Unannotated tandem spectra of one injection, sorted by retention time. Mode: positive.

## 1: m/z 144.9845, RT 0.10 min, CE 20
105.956: 100

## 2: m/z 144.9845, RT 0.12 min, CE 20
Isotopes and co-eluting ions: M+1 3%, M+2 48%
103.959: 100

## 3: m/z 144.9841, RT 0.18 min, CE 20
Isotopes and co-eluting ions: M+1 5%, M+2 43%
125.848: 100

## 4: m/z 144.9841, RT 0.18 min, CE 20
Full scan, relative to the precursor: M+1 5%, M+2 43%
103.960: 100

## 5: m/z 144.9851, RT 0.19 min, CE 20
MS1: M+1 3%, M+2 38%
106.902: 100

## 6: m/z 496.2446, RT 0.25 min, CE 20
119.046: 50,
121.069: 35,
163.044: 33,
177.043: 41,
251.070: 43,
268.075: 35,
351.085: 38,
408.125: 100,
408.164: 88,
409.140: 54

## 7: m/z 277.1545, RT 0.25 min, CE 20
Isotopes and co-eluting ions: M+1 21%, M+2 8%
117.035: 21,
132.047: 100,
145.026: 57,
146.069: 24,
177.055: 35,
190.073: 26,
190.089: 35,
218.084: 42,
221.080: 38,
221.090: 31

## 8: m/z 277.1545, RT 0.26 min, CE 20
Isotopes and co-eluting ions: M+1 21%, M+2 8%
107.042: 27,
132.039: 38,
132.045: 100,
145.032: 49,
146.068: 54,
177.055: 54,
190.087: 77,
218.079: 37,
218.091: 33,
221.083: 75

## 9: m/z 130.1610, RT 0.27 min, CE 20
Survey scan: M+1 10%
130.068: 100

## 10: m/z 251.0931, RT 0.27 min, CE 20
115.063: 36,
119.051: 46,
136.047: 24,
147.045: 85,
148.127: 22,
149.057: 45,
175.041: 100,
208.068: 33,
208.082: 28,
251.090: 31

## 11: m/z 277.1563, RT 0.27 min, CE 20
108.904: 35,
132.047: 100,
134.040: 27,
145.031: 70,
146.067: 27,
177.054: 53,
190.082: 42,
190.095: 22,
218.082: 46,
221.081: 23

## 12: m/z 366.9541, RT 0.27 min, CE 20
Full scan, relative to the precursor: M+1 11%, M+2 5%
106.905: 9,
108.905: 34,
135.914: 8,
168.878: 20,
176.966: 6,
177.964: 49,
203.050: 7,
207.063: 9,
237.929: 100,
285.123: 9

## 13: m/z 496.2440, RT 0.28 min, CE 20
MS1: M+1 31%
112.114: 92,
149.061: 100,
153.059: 75,
175.047: 45,
191.030: 33,
268.062: 51,
268.075: 34,
407.167: 41,
408.151: 63,
480.219: 32

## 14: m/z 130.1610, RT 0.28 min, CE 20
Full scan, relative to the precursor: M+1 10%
130.062: 100

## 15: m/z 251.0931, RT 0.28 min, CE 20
119.051: 68,
132.022: 36,
147.044: 90,
148.054: 24,
175.043: 73,
175.053: 41,
176.045: 62,
195.083: 40,
220.135: 29,
251.089: 100

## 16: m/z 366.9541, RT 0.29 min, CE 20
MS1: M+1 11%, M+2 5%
106.909: 13,
108.896: 15,
108.904: 66,
108.912: 58,
175.038: 17,
177.960: 100,
177.972: 36,
178.965: 36,
237.921: 78,
237.938: 76

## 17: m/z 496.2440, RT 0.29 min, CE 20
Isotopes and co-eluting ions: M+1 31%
248.126: 16,
282.142: 16,
294.084: 55,
326.102: 25,
351.089: 42,
362.091: 17,
408.133: 38,
408.153: 31,
478.238: 16,
496.245: 100

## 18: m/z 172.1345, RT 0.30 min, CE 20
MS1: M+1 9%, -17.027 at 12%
109.102: 47,
116.069: 75,
126.098: 100,
130.149: 37,
130.159: 49,
153.047: 26

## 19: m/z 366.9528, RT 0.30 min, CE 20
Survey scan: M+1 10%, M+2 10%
108.905: 97,
153.025: 32,
168.869: 30,
175.032: 17,
175.046: 46,
176.030: 13,
177.961: 100,
189.063: 27,
207.073: 53,
237.930: 46

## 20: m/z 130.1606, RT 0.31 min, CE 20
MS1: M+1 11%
130.168: 100

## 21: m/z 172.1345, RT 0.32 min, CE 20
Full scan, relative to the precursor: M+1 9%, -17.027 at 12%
105.073: 100,
109.101: 49

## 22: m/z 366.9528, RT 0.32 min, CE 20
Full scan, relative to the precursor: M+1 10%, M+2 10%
106.900: 95,
108.903: 72,
108.911: 100,
175.036: 58,
175.056: 34,
177.960: 64,
177.970: 58,
186.992: 28,
235.930: 29,
237.937: 55

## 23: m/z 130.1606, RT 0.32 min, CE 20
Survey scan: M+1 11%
130.158: 100

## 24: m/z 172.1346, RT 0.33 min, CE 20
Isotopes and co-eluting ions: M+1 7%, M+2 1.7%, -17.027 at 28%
107.090: 66,
110.104: 57,
119.083: 100

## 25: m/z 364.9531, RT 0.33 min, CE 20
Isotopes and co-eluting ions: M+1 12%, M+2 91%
106.904: 63,
108.902: 45,
147.039: 37,
166.870: 25,
175.961: 100,
175.971: 67,
177.961: 57,
185.047: 25,
235.930: 42,
237.929: 53

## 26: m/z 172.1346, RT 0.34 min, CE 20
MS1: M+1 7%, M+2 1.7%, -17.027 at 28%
109.107: 100

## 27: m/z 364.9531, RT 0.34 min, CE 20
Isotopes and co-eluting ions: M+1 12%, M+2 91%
106.910: 29,
108.903: 72,
175.962: 78,
177.965: 100,
194.922: 90,
203.048: 23,
207.055: 33,
207.074: 43,
235.930: 37,
237.926: 40

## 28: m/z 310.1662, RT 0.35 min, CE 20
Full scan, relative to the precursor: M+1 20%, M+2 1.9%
119.046: 13,
119.051: 37,
136.052: 9,
147.044: 15,
175.040: 73,
207.063: 34,
251.085: 76,
251.097: 100,
252.095: 38,
262.215: 8

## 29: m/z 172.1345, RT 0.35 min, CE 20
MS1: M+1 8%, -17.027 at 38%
109.102: 30,
110.374: 100

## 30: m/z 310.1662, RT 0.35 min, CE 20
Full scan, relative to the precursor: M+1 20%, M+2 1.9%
119.048: 43,
147.042: 58,
175.019: 56,
175.040: 87,
207.067: 28,
208.073: 12,
251.091: 100,
251.102: 67,
252.094: 65,
287.089: 12

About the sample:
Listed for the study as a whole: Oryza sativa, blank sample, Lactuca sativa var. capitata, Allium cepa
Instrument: Waters Xevo G2 Q-Tof
Sample: tissue: seed; organism: Brassica napus; cultivar: Kizakino natane
Dataset: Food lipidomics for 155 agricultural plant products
